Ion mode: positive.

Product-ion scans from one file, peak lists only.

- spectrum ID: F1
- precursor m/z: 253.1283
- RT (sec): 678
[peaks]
110.0669   100
83.0615   28
98.9851   28
149.0590   28
57.0702   14
83.0539   14
98.9809   14
159.0724   14
235.0889   14
79.0634   12

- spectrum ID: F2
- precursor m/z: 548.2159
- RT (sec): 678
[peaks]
46.0670   100
305.0733   8
339.0323   7
530.2681   7

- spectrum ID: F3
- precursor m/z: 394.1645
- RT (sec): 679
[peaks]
89.0569   100
297.1094   75
133.0846   50
116.0698   24
144.9281   24
165.0507   24
297.0998   24
75.0484   21
129.0586   21
157.1129   21

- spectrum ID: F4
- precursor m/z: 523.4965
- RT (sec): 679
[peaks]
361.0693   100
161.0422   49
306.0784   49
306.0833   49
361.0480   49
129.0506   43
339.1741   43
420.0944   43
492.0841   43

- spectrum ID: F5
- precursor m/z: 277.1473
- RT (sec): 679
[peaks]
70.0654   100
85.0263   100
113.0759   100
138.0871   100
181.1011   100
182.0802   100
70.0419   49
84.0436   49
112.0580   49
135.0888   49

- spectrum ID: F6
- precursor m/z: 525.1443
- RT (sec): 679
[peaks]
525.1422   100
347.0945   2
363.0798   2

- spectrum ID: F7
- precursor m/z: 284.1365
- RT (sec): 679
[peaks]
110.0698   100
123.0555   40
149.0606   40
70.0643   20
70.0678   20
110.0639   20
142.0315   20
155.0992   20

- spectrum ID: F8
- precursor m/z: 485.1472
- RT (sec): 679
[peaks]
203.0484   100
365.1057   100
323.0872   50
365.1298   50
203.0424   24
365.0735   24
467.1456   24
170.9357   21
267.9444   21
320.1691   21

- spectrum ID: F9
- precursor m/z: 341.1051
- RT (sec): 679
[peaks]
116.0670   100
166.0725   100
46.0631   49
73.0424   49
161.1280   49
215.0252   49
229.0251   49
323.1357   49
71.0812   43
96.0665   43

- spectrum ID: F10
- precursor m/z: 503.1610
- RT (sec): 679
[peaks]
163.9983   100
485.2415   100
113.0523   88
459.1371   88

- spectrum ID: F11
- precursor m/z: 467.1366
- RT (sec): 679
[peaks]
467.1392   100
141.1119   50
232.0789   21
403.9288   21
432.2362   21

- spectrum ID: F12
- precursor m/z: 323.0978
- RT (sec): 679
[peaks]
109.0729   100
151.0264   100
141.1153   88
208.0255   88

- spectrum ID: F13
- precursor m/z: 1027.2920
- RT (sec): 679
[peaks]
525.1286   100
685.1912   5
1024.5803   5
365.0921   3
525.0933   3
649.3728   2

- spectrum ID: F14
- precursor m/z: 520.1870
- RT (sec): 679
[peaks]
161.0441   100
143.0330   46
305.0832   43
145.0498   35
97.0272   20
163.0583   15
85.0264   13
69.0314   9
127.0428   7
115.0385   3

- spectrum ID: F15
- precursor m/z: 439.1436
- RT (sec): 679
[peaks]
277.0858   100
347.0833   49
144.9314   43
273.0332   43

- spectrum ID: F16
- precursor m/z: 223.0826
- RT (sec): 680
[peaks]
87.0443   100
149.0212   50
88.0457   45
207.0290   45
138.9489   18
190.9978   18
43.0173   9
59.0582   9
112.0476   9
165.0614   9

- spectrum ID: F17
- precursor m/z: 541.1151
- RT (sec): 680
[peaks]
541.1090   100
525.1165   5
525.1679   5
496.1198   3
525.1100   2
286.0491   1

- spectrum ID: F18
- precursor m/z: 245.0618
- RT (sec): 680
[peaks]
70.0632   100
114.0882   9
56.0491   5
71.0588   5
78.9812   5
102.9684   5
140.1057   5
179.0835   5
84.0785   4
97.0410   4

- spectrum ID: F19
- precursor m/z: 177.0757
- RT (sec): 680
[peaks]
105.0699   100
119.0844   100
131.0807   100
147.0926   100
43.9200   88
72.0519   88
88.0405   88
98.9837   88
139.9595   88

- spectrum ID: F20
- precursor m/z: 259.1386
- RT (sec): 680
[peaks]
138.0906   100
96.0431   57
70.0643   50
135.0922   38
72.0817   14
84.0437   12
114.1016   10
175.1185   10
137.1050   8
116.0683   8

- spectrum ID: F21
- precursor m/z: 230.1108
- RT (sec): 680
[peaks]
70.0655   100
91.0469   5
59.0604   4
81.0729   4
124.1003   4
157.0655   4
213.0936   4

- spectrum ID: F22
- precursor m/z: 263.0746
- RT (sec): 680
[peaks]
86.0969   100
59.0593   67
141.0120   67
204.0070   67
85.0291   33
101.0191   33
105.0714   33
82.9964   29
93.0684   29
121.0303   29

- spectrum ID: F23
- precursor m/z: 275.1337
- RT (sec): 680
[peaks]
84.0436   100
128.9518   44
59.0668   22
130.0533   22
257.1216   22
139.0962   11
178.0541   11
240.0983   11
76.0407   9
98.9767   9

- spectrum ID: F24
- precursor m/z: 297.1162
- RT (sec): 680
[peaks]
134.9992   100
149.0212   100
281.0482   100
69.0698   49
73.0435   49
125.0913   49
149.0143   49
169.0573   49
248.9818   49
265.0063   49

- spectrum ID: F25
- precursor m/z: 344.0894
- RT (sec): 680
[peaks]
98.9823   100
327.0828   27
174.9903   8
215.0267   5
89.0568   3
242.9213   3
326.0536   2
172.0947   1
210.1550   1

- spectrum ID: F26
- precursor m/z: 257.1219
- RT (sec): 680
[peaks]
81.0536   100
93.0436   100
111.0769   100
123.0536   100
197.0856   100
221.1179   100
240.0867   100
70.0640   88
119.0886   88
165.0447   88

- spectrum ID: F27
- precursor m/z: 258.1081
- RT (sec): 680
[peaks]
207.0254   100
46.0641   33
82.0610   33
100.0739   33
111.0433   33
122.0695   33
153.0605   33
177.1179   33
76.0395   29
114.1241   29

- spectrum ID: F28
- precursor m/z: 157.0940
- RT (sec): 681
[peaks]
98.0588   100
111.0664   100
42.0311   49
54.9838   49
58.0490   49
70.0628   49
93.0422   49
93.0719   49
79.9837   43

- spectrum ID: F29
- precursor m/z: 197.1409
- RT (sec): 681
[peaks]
96.0459   100
153.1367   67
67.0276   33
82.0509   33
137.0836   33
150.1003   33
57.0702   29
91.0616   29
110.0654   29
124.0816   29

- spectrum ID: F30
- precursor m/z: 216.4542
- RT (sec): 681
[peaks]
70.0643   100
115.0852   50
70.0585   24
71.0446   24
112.0641   24
168.0741   24
84.0797   21
110.0346   21
152.0746   21

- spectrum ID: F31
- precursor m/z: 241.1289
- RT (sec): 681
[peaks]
104.1046   100
166.0598   87
86.0957   28
58.0654   22
70.0667   22
96.0432   22
98.9769   17
136.9968   17
138.0908   17
184.0716   17

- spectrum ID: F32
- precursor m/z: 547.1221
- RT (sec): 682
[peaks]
267.0404   100
365.1029   45
146.9991   30
143.0330   15
263.0577   15
295.0362   15
305.0685   15
128.9567   13
189.2418   13
233.0095   13

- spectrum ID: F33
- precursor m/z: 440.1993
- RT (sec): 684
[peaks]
182.0825   100
104.0717   53
87.0419   36
182.0693   36
87.0589   18
59.0572   15
185.0530   15
233.0461   15
278.0959   15

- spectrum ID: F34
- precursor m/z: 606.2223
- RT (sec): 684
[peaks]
104.0702   100
87.0431   9
86.0605   2
69.0314   1

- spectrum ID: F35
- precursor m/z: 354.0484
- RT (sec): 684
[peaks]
104.0702   100
87.0445   42
86.0592   13
69.0338   7
59.0615   3
86.0553   2

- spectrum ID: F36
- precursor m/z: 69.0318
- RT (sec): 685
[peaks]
41.0379   100
40.0243   7
55.0018   6

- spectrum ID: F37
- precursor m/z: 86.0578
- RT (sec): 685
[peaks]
41.0376   100
69.0333   31
68.0497   5
42.0329   2
44.0128   2
43.0411   1
86.0613   1

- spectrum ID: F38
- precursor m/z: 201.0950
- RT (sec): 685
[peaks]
98.9740   100
70.0619   49
53.0020   43
118.9467   43

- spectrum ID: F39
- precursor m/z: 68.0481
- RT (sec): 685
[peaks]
68.0478   100
41.0370   28
41.0343   14
42.0314   14

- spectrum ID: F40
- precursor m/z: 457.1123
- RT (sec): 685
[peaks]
104.0688   100
87.0432   19
86.0579   3
69.0349   2

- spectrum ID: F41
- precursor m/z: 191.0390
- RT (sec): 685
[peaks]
84.0450   100
84.0398   17
44.0512   12
41.0378   6
174.0713   6
57.0702   5
65.0408   5
118.0885   5

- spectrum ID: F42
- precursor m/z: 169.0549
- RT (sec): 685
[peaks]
79.0547   100
124.0410   100
74.0215   49
95.0710   49
151.0506   49
151.0782   49
91.0563   43
110.0993   43

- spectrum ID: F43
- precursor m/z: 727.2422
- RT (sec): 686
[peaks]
225.0958   100
525.1360   26
207.0841   5
180.0855   2
363.9706   2
481.8551   2
709.1173   2

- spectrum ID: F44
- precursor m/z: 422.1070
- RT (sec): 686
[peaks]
210.0149   100
422.1011   100
99.0968   43
133.0992   43
177.0879   43
305.0954   43
365.1190   43

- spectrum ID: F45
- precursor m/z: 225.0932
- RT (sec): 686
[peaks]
60.0542   100
77.0362   67
101.0094   67
105.0312   67
45.0323   33
59.0572   33
77.0337   33
121.0705   33
141.0638   33
149.1106   33

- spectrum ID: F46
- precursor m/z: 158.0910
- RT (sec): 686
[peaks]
72.0794   100
70.0632   50
84.0811   50
98.9783   50
158.0923   50
43.0193   24
58.0675   24
95.0601   24
143.0768   24
128.0521   21

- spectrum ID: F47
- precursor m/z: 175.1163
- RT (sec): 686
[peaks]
70.0644   100
71.0683   6
97.0480   6
115.0567   6
60.0542   3
84.0387   3
101.0150   3
92.0496   3
119.0877   3
157.0535   3

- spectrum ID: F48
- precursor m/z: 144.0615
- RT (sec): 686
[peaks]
43.0285   100
117.0605   100
58.9818   83
98.0927   83

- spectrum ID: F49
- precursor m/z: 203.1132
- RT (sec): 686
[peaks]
70.0655   100
98.0593   32
71.0493   15
116.0699   14
60.0552   13
144.0650   12
72.0805   7
112.0864   6
100.0753   6
74.0227   6

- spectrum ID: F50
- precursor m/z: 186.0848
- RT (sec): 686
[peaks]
84.0811   100
72.0806   22
70.0667   19
86.0593   11
107.0767   7
110.0965   7
122.0898   7
124.1130   7
70.0597   4
93.0536   4

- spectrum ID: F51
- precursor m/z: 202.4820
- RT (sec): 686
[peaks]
70.0643   100
98.0593   26
116.0699   16
144.0666   9
71.0493   9
60.0552   8
72.0805   5
58.0290   4
74.0227   4
88.0761   4

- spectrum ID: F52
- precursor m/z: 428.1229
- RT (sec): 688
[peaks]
134.0314   100
428.1259   99
317.0895   35
266.0880   13
115.0792   5
249.1704   5
299.0933   5
368.1867   5

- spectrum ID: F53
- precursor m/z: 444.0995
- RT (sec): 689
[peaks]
185.1196   100
87.0470   49
85.0303   43
114.0926   43
150.0093   43
302.9993   43
333.1256   43
413.9248   43

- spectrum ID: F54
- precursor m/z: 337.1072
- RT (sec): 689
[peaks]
59.0594   100
337.1112   56
154.0844   40
182.0806   36
146.0213   22
175.0593   22
150.0129   15
42.0350   7
210.0151   7
139.1047   6

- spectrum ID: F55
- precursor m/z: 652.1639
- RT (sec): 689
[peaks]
150.0129   100
525.1389   73
652.1576   14
131.0359   5

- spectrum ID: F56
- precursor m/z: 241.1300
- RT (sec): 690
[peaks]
58.0642   100
84.0796   48
96.0472   37
196.0930   34
155.0817   30
128.1058   24
138.0889   19
70.0654   16
168.1011   7
87.0443   6

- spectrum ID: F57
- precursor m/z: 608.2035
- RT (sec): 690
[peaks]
106.0486   100
60.0455   13
104.0716   10
161.0424   10
267.0407   8
305.0712   8
526.1552   8
305.1006   5
608.2009   5
203.1145   2

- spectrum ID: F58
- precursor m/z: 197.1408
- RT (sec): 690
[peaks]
96.0453   100
153.1394   75
138.0882   50
69.0659   24
82.0403   24
95.0581   24
111.0663   24
119.0609   24
135.0850   24
115.0499   21

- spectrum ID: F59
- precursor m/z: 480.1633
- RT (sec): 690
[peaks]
480.1654   100
462.1594   18
281.0579   14
128.9503   9
357.0746   9
223.0524   5
353.0016   5
435.0785   5
113.1327   4
315.0119   4

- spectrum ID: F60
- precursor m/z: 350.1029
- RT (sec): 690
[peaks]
305.0831   100
98.9837   28
98.9796   9
216.0318   9
305.0489   9
125.0318   8
202.9664   8
333.0821   8

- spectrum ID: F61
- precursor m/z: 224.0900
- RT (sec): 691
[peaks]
87.0433   100
138.0547   77
45.0332   51
43.0156   44
59.0615   11
89.0597   7
59.0475   4
73.0245   4
110.0524   4
136.0480   4

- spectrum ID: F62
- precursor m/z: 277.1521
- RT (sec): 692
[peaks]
112.0885   100
135.0881   60
150.0135   60
85.0244   40
96.0451   40
138.0881   40
182.0777   40
62.9842   20
86.0688   20
119.9961   20

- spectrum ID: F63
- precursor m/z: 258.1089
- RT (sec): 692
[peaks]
87.0457   100
207.0374   100
172.0471   67
81.0338   29
110.0581   29
165.0923   29
179.1022   29
205.0320   29

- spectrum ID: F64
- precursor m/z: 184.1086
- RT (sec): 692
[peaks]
95.0586   100
124.0863   26
83.0603   19
84.0437   12
86.0943   7
98.9851   7
124.9989   7
44.0493   5
56.0501   5
60.0824   5

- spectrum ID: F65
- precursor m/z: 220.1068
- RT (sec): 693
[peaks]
205.1567   100
177.1310   19
203.0285   15
95.0847   11
145.1040   11
146.0670   11
179.0310   11
187.0697   11
46.0642   8
69.0303   8

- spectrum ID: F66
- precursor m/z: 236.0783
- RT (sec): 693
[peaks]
43.0174   100
136.0575   100
174.0898   100
81.0704   88
93.0534   88
133.0668   88
154.1104   88
179.1115   88
194.9163   88

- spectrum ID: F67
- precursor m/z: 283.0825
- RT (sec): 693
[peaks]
161.0939   100
133.0360   97
117.0391   47
146.0618   35
207.0393   28
220.1062   28
176.1148   21
178.9876   21
117.0330   14
160.0842   14

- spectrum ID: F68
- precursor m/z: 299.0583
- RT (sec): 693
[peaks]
149.0059   100
236.0728   100
133.0134   33
141.0119   33
223.0105   33
267.0060   33
124.0581   29
171.1815   29
183.0793   29
195.9949   29

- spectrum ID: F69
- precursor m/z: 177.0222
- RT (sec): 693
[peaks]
115.0596   100
121.0272   100
147.0604   100
144.0902   88

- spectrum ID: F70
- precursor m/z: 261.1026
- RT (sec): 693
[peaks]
141.0119   100
185.0585   71
58.0653   26
166.9919   20
59.0722   19
60.0813   5
168.0612   5
198.0741   5
200.0850   5
244.0750   4

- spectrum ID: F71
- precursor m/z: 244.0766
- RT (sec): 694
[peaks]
141.0103   100
185.0585   26
58.0642   15
70.0631   15
168.0594   15
103.0338   10
134.0703   10
142.0181   10
44.0475   5
80.0367   5

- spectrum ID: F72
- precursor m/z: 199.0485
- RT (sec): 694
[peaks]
44.0503   100
69.0687   7
98.9615   5
55.0538   2
97.0396   2
144.9519   2
112.0968   2

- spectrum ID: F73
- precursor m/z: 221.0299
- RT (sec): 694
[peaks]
206.1604   100
177.0451   49
102.0339   43
135.0793   43
192.1358   43

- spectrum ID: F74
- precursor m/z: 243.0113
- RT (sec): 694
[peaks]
123.0742   100
226.0877   100
120.0507   87

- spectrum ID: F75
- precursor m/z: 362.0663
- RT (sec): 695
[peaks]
112.0864   100
95.0601   41
59.0604   13
95.0573   13
147.0740   13
139.1129   12
301.8871   12

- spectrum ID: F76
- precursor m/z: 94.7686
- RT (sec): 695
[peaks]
68.0500   100
41.0396   58
54.0333   11
42.0331   4
67.0413   4
78.0328   2
67.0321   1

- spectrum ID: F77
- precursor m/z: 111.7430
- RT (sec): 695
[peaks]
95.0600   100
68.0501   67
41.0388   23
83.0603   14
82.0521   8
67.0425   5
81.0451   4
42.0332   3
54.0344   2
56.0491   2

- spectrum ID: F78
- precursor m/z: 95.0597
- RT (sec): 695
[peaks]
41.0387   100
68.0501   97
95.0586   84
54.0323   21
42.0341   17
67.0425   13
78.0340   2

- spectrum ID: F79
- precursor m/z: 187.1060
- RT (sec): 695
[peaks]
88.0195   100
73.0832   67
55.0517   33
67.0506   33
85.0821   33
87.0405   33
142.0517   33
80.0493   29
95.0587   29
116.0715   29

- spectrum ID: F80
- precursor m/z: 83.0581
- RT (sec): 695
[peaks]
42.0332   100

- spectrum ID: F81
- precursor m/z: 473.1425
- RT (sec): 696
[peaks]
112.0877   100
95.0599   27
68.0477   1

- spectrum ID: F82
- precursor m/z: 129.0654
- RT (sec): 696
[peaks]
83.0600   100
95.0624   25
56.0489   19
66.0365   19
68.0475   19
83.0561   19
41.0395   12
66.0297   6
71.0124   5
87.0663   5

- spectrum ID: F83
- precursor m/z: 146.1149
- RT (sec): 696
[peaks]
87.0431   100
43.0165   29
45.0332   19
60.0813   16
68.0513   16
72.0794   16
58.0653   12
72.0770   4
84.0785   4

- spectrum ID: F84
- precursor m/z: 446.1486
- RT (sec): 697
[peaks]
152.0573   100
98.9838   4
342.0093   4
112.0819   2
147.0604   2
87.0445   2
322.1450   2

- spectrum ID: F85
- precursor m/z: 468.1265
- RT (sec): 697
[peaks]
468.1281   100
174.0342   53
283.1712   26
141.1119   13
239.1019   13
268.9716   13
433.0823   13
129.1559   11
204.0889   11
389.8867   11

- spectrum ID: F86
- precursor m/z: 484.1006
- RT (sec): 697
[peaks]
484.1018   100
177.1122   67
105.0354   29
262.0305   29

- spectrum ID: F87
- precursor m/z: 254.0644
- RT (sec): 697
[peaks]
136.0361   100
254.0628   40
178.0598   20
45.0350   17
80.0492   17
133.0991   17
146.0566   17
218.0341   17

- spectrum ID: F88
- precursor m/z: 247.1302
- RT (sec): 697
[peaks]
136.0608   100
72.0805   21
70.0643   11
84.0425   11
41.0379   5
118.0810   5
128.0758   5
45.0587   5
87.0955   5
100.0206   5

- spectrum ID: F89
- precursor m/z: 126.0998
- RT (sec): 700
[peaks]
95.0601   100
81.0426   49
110.0581   49
42.0386   43
91.0550   43

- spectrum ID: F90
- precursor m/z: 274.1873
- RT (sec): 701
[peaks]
112.0892   100
175.1166   100
140.0740   33
158.0956   33
175.1129   33
193.0720   33
238.1095   33
55.0569   29
62.9837   29
87.0470   29

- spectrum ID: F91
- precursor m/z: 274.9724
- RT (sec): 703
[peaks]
112.9560   100
128.9527   100
142.9668   100
69.0446   24
128.9416   24
104.9901   21
182.0910   21
247.0549   21

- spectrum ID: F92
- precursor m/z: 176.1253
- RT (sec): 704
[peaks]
117.0556   100
60.0812   85
116.1075   70
118.0884   69
71.0114   54
57.0309   43
71.0492   43
99.0450   43
43.0173   32
55.0527   32

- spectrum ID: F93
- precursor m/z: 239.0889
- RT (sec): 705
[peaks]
42.0349   100
59.0527   49
91.0547   49
122.0708   49
132.0749   49
85.0625   43

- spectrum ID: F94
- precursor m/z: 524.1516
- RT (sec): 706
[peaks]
524.1580   100
524.1451   50
434.1100   7
479.1265   7
506.1230   7
507.1744   7
347.0960   6
386.2938   6
450.7351   6
490.1661   6

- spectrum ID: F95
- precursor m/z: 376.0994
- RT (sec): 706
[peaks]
98.9837   100
127.0395   43
190.0278   43
217.1112   43
228.2737   43
343.1407   43

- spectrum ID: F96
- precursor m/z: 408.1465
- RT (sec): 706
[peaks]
305.0878   100
149.0212   19
143.0312   5
143.0446   5
180.1020   5
208.0900   5
390.1440   5
55.0183   4
84.0809   4
116.0698   4

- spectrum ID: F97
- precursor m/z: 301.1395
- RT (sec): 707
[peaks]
59.0614   100
89.0581   50
95.0503   50
109.0845   50
133.1023   50
166.0667   50
187.1173   50
205.9930   50
255.1393   50
45.0162   42

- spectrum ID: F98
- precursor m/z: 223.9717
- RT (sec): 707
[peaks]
59.0617   100
45.0334   80
87.0421   80
112.0838   60
167.9910   40
208.0323   40
45.0249   20
57.0704   20
95.0563   20
55.0540   17

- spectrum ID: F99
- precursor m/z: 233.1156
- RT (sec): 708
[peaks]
72.0792   100
107.0474   8
123.0507   8
154.0840   8
205.0457   8
65.0362   7
182.0821   7

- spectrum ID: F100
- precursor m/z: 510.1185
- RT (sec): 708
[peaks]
510.1249   100
435.1061   4
465.0875   4
492.1079   4
178.0509   4
361.0386   4

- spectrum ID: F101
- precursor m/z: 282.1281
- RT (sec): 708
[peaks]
123.0679   100
99.0687   6
99.0799   6
149.0211   6
204.0827   6
229.0733   6
265.0906   6
46.0669   6
75.0240   6
127.0679   6

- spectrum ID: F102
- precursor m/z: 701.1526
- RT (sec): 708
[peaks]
656.1732   100
656.1444   67
221.1361   29
483.1312   29
615.2690   29
685.1526   29

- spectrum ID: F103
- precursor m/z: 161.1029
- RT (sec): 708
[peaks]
84.0412   100
102.0524   35
60.0454   28
44.0502   21
56.0490   21
93.0427   14
105.0671   14
43.0192   7
101.0530   7
118.0765   7

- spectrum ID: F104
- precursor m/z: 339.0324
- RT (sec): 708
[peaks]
253.0487   100
281.0341   100
59.0614   65
168.0683   65
128.0439   32
70.0337   27
85.0315   27
123.0695   27
179.9910   27
218.1604   27

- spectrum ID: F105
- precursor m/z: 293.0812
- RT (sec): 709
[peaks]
101.0627   100
110.0712   100
156.0649   100
202.1078   100
150.9814   88
191.1180   88
235.1725   88
249.1301   88

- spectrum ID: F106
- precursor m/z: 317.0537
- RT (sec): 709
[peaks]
213.0423   100
271.0506   55
184.0865   16
299.0347   16
59.0614   11
243.0482   11
169.0519   5
243.0285   5
110.0978   5
137.0934   5

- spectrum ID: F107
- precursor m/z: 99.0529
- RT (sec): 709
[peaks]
80.9730   100
62.9636   49
43.0173   37
42.0304   25
56.9653   12
44.0185   11
68.0534   11

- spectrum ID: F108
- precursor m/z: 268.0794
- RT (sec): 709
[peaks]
150.0537   100
123.0570   54
136.0622   54
223.9748   54
250.9977   40
59.0463   13
87.0403   13
122.0523   13
136.0573   13
178.0409   13

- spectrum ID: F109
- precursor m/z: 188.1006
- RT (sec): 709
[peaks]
99.0534   100
71.0610   29
125.0677   9
44.0493   5
82.0241   5
54.0322   4
100.0737   4
44.0474   2
98.0452   2
74.0564   2

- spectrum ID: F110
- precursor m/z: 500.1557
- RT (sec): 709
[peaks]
84.0437   100
81.0286   88
127.0333   88
436.2729   88

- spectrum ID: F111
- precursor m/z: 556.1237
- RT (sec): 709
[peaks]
511.1115   100
556.1188   15
511.0703   7
540.1455   7
89.0515   4
259.9452   3
463.8943   3

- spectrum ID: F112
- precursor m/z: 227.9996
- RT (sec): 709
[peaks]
101.1133   100
70.0489   33
81.0689   33
86.0355   33
95.0324   33
98.0743   33
101.1218   33
108.0525   33
110.0608   33
122.0708   33

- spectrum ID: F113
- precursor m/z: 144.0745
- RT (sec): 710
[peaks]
91.0549   100
117.0603   100

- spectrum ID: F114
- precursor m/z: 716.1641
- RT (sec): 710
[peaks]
716.1588   100
671.1306   44
499.1977   9
666.8240   9
713.9232   9

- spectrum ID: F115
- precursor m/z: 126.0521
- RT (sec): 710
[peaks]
56.0511   100
81.0437   49
68.0361   43
85.0820   43

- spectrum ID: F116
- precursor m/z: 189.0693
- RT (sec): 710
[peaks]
72.0828   100
100.0751   100
73.0818   75
106.9052   75
72.0447   50
101.0838   50
56.0500   24
84.0783   24
98.0938   24
78.0228   21

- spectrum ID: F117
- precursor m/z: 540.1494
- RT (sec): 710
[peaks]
495.1317   100
540.1455   18
283.0528   1
333.0893   1
407.1061   1
522.1364   1

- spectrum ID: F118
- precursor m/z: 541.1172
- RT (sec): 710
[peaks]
496.1213   100
496.0995   21
199.0691   11
348.1049   11
539.4283   5
149.0663   5
274.0553   5
335.0781   5
368.1097   5
469.1322   5
